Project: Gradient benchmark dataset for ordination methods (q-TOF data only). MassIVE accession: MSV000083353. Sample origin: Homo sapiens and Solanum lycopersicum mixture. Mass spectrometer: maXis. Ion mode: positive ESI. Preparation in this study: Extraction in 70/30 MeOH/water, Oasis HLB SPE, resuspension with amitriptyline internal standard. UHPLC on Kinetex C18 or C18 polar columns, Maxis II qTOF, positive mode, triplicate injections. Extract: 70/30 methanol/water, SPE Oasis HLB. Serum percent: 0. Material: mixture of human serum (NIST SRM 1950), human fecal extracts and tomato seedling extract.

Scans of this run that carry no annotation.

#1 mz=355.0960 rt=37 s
89.038	36
107.048	12
111.042	15
117.031	57
118.034	19
135.043	233
136.046	45
136.957	13
145.026	164
146.030	43
150.964	14
163.038	999
164.043	74
205.075	12
285.150	12

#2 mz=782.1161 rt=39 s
143.074	26
144.081	999
145.086	129
161.107	90
162.114	14
540.021	25
622.029	197
623.038	28
738.958	16

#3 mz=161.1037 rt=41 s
89.034	110
103.050	131
115.053	103
117.059	168
127.060	59
128.061	76
129.055	52
143.074	272
144.078	999
145.084	208
155.062	82

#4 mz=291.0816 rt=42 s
93.034	36
102.089	59
105.031	50
111.044	52
119.048	76
123.042	615
127.036	36
131.046	49
137.057	43
139.037	999
140.042	109
143.048	77
145.051	68
147.043	355
148.050	72
157.082	147
161.057	261
163.035	35
165.049	53
179.044	35
179.072	56
186.057	58
189.054	59
201.049	35
203.070	81
207.061	103
211.097	41
273.068	45

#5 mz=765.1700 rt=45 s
113.057	31
177.006	41
185.037	47
219.021	49
243.052	40
303.023	29
317.077	49
324.019	53
325.031	85
331.099	58
347.077	31
418.050	31
463.142	999
464.073	34
464.150	205
465.152	28
540.008	31
602.015	39
619.116	40
633.147	27
649.120	34
677.948	84
695.963	34
696.976	28
721.950	40
739.966	39

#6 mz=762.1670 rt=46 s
185.045	62
303.044	62
315.114	67
317.071	77
331.108	107
347.062	79
377.021	69
463.063	57
463.142	999
464.145	58
540.008	112
602.026	153
622.029	73
629.992	52
635.089	68
649.093	54
650.122	58
675.923	80
695.979	56
721.950	167
739.966	65

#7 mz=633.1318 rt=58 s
158.995	31
177.009	17
185.012	18
185.042	35
201.005	57
203.023	31
219.018	73
237.032	31
303.050	288
304.053	50
305.052	23
313.087	15
324.027	61
325.032	91
326.034	20
331.047	15
331.101	564
332.100	71
333.104	17
341.000	29
347.064	27
377.021	124
395.026	79
396.032	17
401.016	14
419.029	36
420.026	16
445.048	20
485.028	26
487.083	45
503.048	51
504.060	18
622.031	126
623.032	19
631.096	47
633.141	999

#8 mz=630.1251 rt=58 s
85.026	66
98.974	34
109.026	38
143.002	37
158.997	96
177.008	62
185.012	77
185.040	45
201.007	149
203.021	84
219.017	261
237.025	36
245.035	37
303.050	999
304.055	196
305.054	41
324.022	96
325.032	116
331.101	801
334.059	45
341.002	89
347.066	68
359.006	38
377.018	225
378.022	58
395.026	171
401.015	52
419.030	127
420.025	44
433.064	38
443.032	60
445.046	60
476.086	65
485.040	92
487.085	53
503.051	135

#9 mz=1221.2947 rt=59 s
129.052	25
303.050	999
304.052	138
305.056	21
465.102	118
466.106	22
611.160	12

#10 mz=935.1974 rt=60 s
129.053	25
145.046	30
147.065	46
173.101	19
177.009	25
201.008	23
219.015	88
231.046	25
287.042	32
303.050	999
304.053	118
323.158	19
344.119	24
347.064	43
365.076	56
377.010	22
419.022	49
420.033	33
465.101	23
466.043	19
476.077	118
479.113	34
485.041	36
503.052	58
630.141	143
630.586	18
630.639	90
631.092	123
632.052	22
632.112	30
633.110	35
649.108	420
650.113	73
651.107	21
667.110	22

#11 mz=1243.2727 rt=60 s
129.054	13
303.050	174
304.055	23
331.100	35
465.106	16
476.081	11
629.050	46
630.138	27
630.627	12
631.141	12
632.996	23
633.142	999
634.149	260
635.148	81
636.150	11
649.113	35
650.114	10
951.146	18
952.164	11

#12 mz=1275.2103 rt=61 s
234.986	30
303.050	45
363.028	30
392.989	28
416.987	19
419.009	24
432.007	28
440.998	21
467.007	27
483.002	21
502.013	25
503.030	73
517.027	60
518.024	60
519.021	999
520.022	254
521.018	111
633.069	19
633.148	59
647.069	26
649.119	22
656.020	48
657.904	37
658.004	822
658.923	22
659.006	369
660.008	61
661.019	25
663.118	20
664.959	23
665.079	431
666.077	140
667.078	75
951.163	34
967.122	30
968.149	20

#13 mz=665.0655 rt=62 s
374.974	101
388.955	80
391.982	67
392.994	72
393.984	40
416.990	120
430.999	71
443.005	73
452.992	69
477.991	41
483.013	39
519.020	108
540.008	180
558.012	58
602.027	69
622.030	999
623.040	156

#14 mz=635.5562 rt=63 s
97.026	55
108.976	43
129.053	53
185.046	40
201.008	96
203.022	63
219.018	96
237.028	65
270.041	60
303.051	416
304.053	45
324.024	112
325.034	113
326.023	49
331.099	696
332.099	138
334.062	46
340.997	72
355.192	38
358.949	37
360.004	46
377.018	167
388.957	40
395.035	150
396.031	153
415.972	53
440.994	38
445.036	39
475.992	44
485.040	82
503.042	69
504.053	44
622.026	584
623.051	59
633.036	75
633.141	999

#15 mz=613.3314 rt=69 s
112.108	28
129.054	26
293.055	25
303.049	999
304.052	97
305.061	78
306.055	40
500.150	25
539.998	27
613.337	436

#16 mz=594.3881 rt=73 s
97.029	30
115.040	33
127.043	29
131.082	31
145.047	53
147.114	55
159.101	27
161.132	131
177.130	43
253.191	28
255.208	768
256.215	105
257.223	40
273.225	112
274.235	31
283.235	30
337.202	31
414.341	31
435.273	230
436.277	49
547.368	43
574.365	29
576.329	59
576.386	999
577.317	44
577.390	472
578.384	87

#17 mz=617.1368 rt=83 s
105.069	113
242.156	126
248.985	161
269.940	120
287.058	158
287.943	164
290.918	130
293.181	114
314.971	118
331.099	534
331.959	113
332.105	144
335.161	201
337.207	127
351.954	113
353.962	111
393.975	191
413.983	235
455.982	297
475.986	146
476.992	110
477.988	211
540.003	515
558.012	582
617.137	999

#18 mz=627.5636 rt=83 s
173.013	50
182.997	49
185.012	55
201.010	130
219.019	111
233.032	60
248.922	72
275.047	49
287.011	73
287.052	216
311.912	44
321.981	45
325.011	48
326.066	83
361.023	206
379.029	76
380.039	75
394.972	52
415.965	44
478.007	48
478.992	71
479.995	51
481.014	46
487.051	161
540.016	77
541.005	45
542.021	78
543.012	56
560.030	53
615.097	63
622.030	733
623.028	49
624.033	999
625.026	288
626.030	79

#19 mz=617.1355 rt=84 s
145.050	80
201.007	63
219.015	92
233.031	64
237.028	78
248.981	51
287.051	310
288.070	49
289.939	77
308.033	292
309.033	212
310.033	57
331.041	76
331.100	999
332.053	50
332.105	215
335.144	87
339.224	65
343.016	65
355.191	55
361.019	136
373.953	103
379.037	49
391.975	48
393.975	63
413.978	57
415.986	62
471.095	70
475.988	137
477.992	156
488.066	58
540.007	381
558.017	225
615.109	62

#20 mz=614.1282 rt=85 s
85.030	100
98.976	67
185.013	90
185.044	115
201.004	119
203.028	150
219.021	166
237.023	87
287.054	999
288.055	225
289.062	76
303.044	106
304.057	133
308.028	159
309.040	251
325.001	85
331.099	825
361.025	223
362.021	86
379.035	223
505.055	98

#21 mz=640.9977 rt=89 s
294.191	63
331.945	69
337.202	56
339.220	50
380.947	54
455.978	52
538.018	48
538.998	62
539.995	66
542.995	48
582.022	100
602.025	999
603.025	250
604.028	68
638.984	48

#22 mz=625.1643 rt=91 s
245.938	11
269.938	10
287.947	10
289.941	17
317.065	12
331.952	25
351.960	19
393.969	40
413.976	30
415.974	22
455.987	35
457.984	13
475.994	37
476.996	10
477.990	71
478.991	15
540.007	160
541.008	44
558.016	54
559.018	14
622.029	999
623.032	344

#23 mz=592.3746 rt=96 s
112.073	137
119.084	24
120.078	23
124.113	20
140.106	24
145.046	20
148.113	18
149.094	49
151.037	18
157.100	57
158.101	17
161.132	45
185.011	18
201.159	27
251.182	43
253.194	167
255.208	86
271.200	39
287.055	118
335.167	19
336.164	22
433.258	29
537.786	17
556.352	19
574.292	18
574.378	590
575.379	320
576.284	25
576.389	999
577.390	294
578.393	28

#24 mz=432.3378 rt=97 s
84.079	13
112.075	150
123.044	13
123.116	17
140.111	19
142.127	16
149.093	13
157.097	30
161.133	25
209.015	15
216.118	34
241.951	18
253.196	13
255.210	44
271.205	24
273.219	57
274.230	20
275.234	13
297.068	12
313.198	13
313.826	12
367.295	15
396.329	20
412.282	15
412.324	19
413.315	38
414.336	999
415.276	14
415.340	320
416.344	38

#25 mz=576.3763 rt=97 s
112.074	999
113.078	416
124.111	340
137.060	194
147.113	174
216.980	355
255.210	281
276.994	296
291.011	174
337.204	205
339.214	277
379.035	333
386.030	176
399.228	192
412.319	168
414.338	488
435.278	185
468.217	170
497.080	168

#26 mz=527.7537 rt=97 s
85.025	165
91.042	54
107.053	58
112.073	207
115.021	60
115.037	100
124.049	56
127.036	96
140.095	58
145.049	62
146.058	55
161.127	62
249.067	55
339.060	52
339.220	94
412.314	74
414.338	999
415.341	407
416.348	94
432.342	54
462.242	52
527.755	54

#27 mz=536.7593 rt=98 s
85.028	17
97.027	46
100.074	19
112.074	240
113.078	21
121.101	16
124.111	30
127.039	21
140.105	19
145.047	53
145.100	18
149.095	28
157.099	15
159.115	16
161.131	54
163.060	14
253.195	15
255.210	32
329.083	21
414.336	182
415.340	68
416.347	13
446.729	15
456.199	37
457.201	29
461.754	18
462.245	21
479.136	39
526.753	20
527.664	15
527.763	999
528.203	18
528.266	470
528.716	20
528.768	183
529.265	39

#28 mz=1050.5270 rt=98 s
145.050	26
241.072	13
253.198	20
254.197	10
273.214	11
413.310	22
414.314	16
414.344	14
430.334	12
576.382	29
577.383	12
1030.527	32
1031.523	28
1032.249	11
1032.373	27
1032.540	999
1033.368	20
1033.542	473
1034.542	156
1035.543	27
1048.535	25
1050.537	11

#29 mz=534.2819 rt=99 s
85.028	25
97.026	24
100.076	31
112.075	410
113.081	26
115.035	35
124.112	31
127.038	81
133.048	25
142.122	36
145.047	103
145.104	26
147.119	23
149.094	28
157.101	31
159.121	24
161.133	79
163.055	29
223.058	29
229.070	25
253.197	49
255.209	42
329.082	29
412.317	24
414.338	496
415.339	111
446.741	27
456.208	22
457.206	23
461.734	22
479.143	40
526.755	53
527.665	21
527.763	999
528.263	414
528.773	118

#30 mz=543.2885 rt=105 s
91.039	118
95.086	145
109.098	165
115.037	252
119.085	123
121.101	104
127.036	149
133.092	102
135.114	142
145.049	447
145.101	177
147.113	179
149.093	104
159.115	127
161.133	781
163.057	232
255.207	999
256.219	144
273.219	604
274.218	101
329.075	117
383.138	112
414.337	764
415.336	351
432.342	367
435.277	281
436.266	122
457.160	133
457.205	852
457.706	295
479.137	115
519.259	97
527.762	652
528.263	315
528.758	110
536.766	197

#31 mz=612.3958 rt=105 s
145.100	27
147.118	30
149.097	45
153.018	139
158.977	44
159.119	35
160.091	32
161.126	105
171.030	37
173.132	51
177.053	102
179.033	28
191.037	45
255.210	586
256.214	148
263.043	65
273.222	92
274.227	76
285.067	30
301.068	90
303.045	59
303.085	790
304.089	117
305.089	26
327.078	34
333.154	31
350.988	30
380.130	30
435.271	428
436.272	59
547.355	42
576.388	999
577.388	380
578.391	44
594.396	147
595.404	53

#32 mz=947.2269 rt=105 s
97.028	108
167.031	109
175.038	42
181.034	33
207.065	553
208.065	99
219.066	69
220.065	42
275.092	164
303.049	999
304.051	107
321.101	130
338.217	30
345.065	31
424.061	32
465.105	61
479.098	133
480.102	68
505.028	29
507.040	39
507.090	307
508.095	123
509.107	31
519.095	42
549.107	39
557.096	34
585.097	35
603.117	143
604.115	64
605.109	32
621.127	167
622.024	57
622.127	86
622.173	33
639.131	215
640.133	109

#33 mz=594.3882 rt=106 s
97.028	12
112.074	12
131.084	11
135.116	14
140.105	14
145.051	11
145.100	22
147.116	42
149.095	34
159.117	12
161.132	99
162.133	10
163.110	18
173.130	19
253.194	10
255.210	487
256.214	105
273.222	71
274.225	16
379.295	10
435.274	215
436.277	72
519.329	13
547.358	42
548.365	15
574.378	13
576.389	999
577.391	408
578.392	75

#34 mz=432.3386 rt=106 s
84.078	17
107.082	20
108.086	19
112.073	21
133.104	15
137.134	17
140.102	17
142.122	17
145.098	20
147.115	56
149.094	59
149.134	21
151.109	16
159.117	30
161.103	23
161.131	326
162.137	38
163.109	48
166.117	14
173.129	23
213.155	17
215.183	13
231.062	47
253.195	17
255.210	237
256.213	33
271.208	20
273.077	36
273.221	702
274.224	158
357.277	24
385.310	45
397.314	24
414.336	999
415.338	286
416.336	41

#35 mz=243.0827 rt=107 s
103.052	54
116.047	72
118.063	86
121.104	23
128.050	25
130.041	28
130.064	118
145.074	289
146.077	37
153.044	42
155.060	32
157.061	71
158.064	34
166.069	24
170.070	450
171.073	57
172.086	999
173.088	177
198.066	783
199.068	114
200.081	146
201.083	32
216.077	754
217.079	132
218.088	47
225.073	26

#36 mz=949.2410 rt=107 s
97.027	68
167.032	114
175.039	31
177.052	35
207.066	427
208.067	133
229.081	27
243.090	30
257.081	35
275.089	111
302.995	28
303.049	999
304.052	131
305.069	29
321.096	121
322.105	36
345.047	27
350.995	27
363.058	32
367.087	33
479.099	53
480.095	36
507.088	210
508.097	62
519.086	35
549.114	38
575.104	33
585.110	27
587.115	27
603.113	138
604.114	49
621.130	88
622.119	103
623.138	30
639.137	187
640.143	35

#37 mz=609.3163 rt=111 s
110.089	53
147.040	59
207.146	79
219.100	103
221.129	73
222.113	999
223.117	116
224.116	56
255.209	206
293.189	176
301.073	56
371.192	88
421.955	59
427.272	134
591.318	112
592.379	148
593.398	139

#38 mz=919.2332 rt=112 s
97.026	19
127.036	19
129.055	14
145.025	19
147.045	13
167.033	87
168.037	15
177.054	441
178.059	54
179.057	11
189.090	28
199.086	10
207.057	11
217.087	19
227.070	22
245.081	98
273.072	16
291.085	161
292.090	40
293.096	16
302.975	13
303.050	999
304.052	143
305.049	27
309.099	51
455.162	15
465.105	33
466.124	14
622.031	11

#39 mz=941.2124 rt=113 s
98.034	61
177.050	150
187.105	77
250.108	62
303.050	243
331.101	78
339.218	65
622.031	112
639.185	999
640.199	212

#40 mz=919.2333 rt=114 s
97.025	32
145.026	27
149.023	14
167.033	98
168.036	11
177.054	570
178.056	47
189.091	12
207.063	21
217.088	17
227.071	14
245.080	77
273.075	26
291.086	185
292.091	23
303.050	999
304.054	131
305.054	17
309.098	38
465.103	19
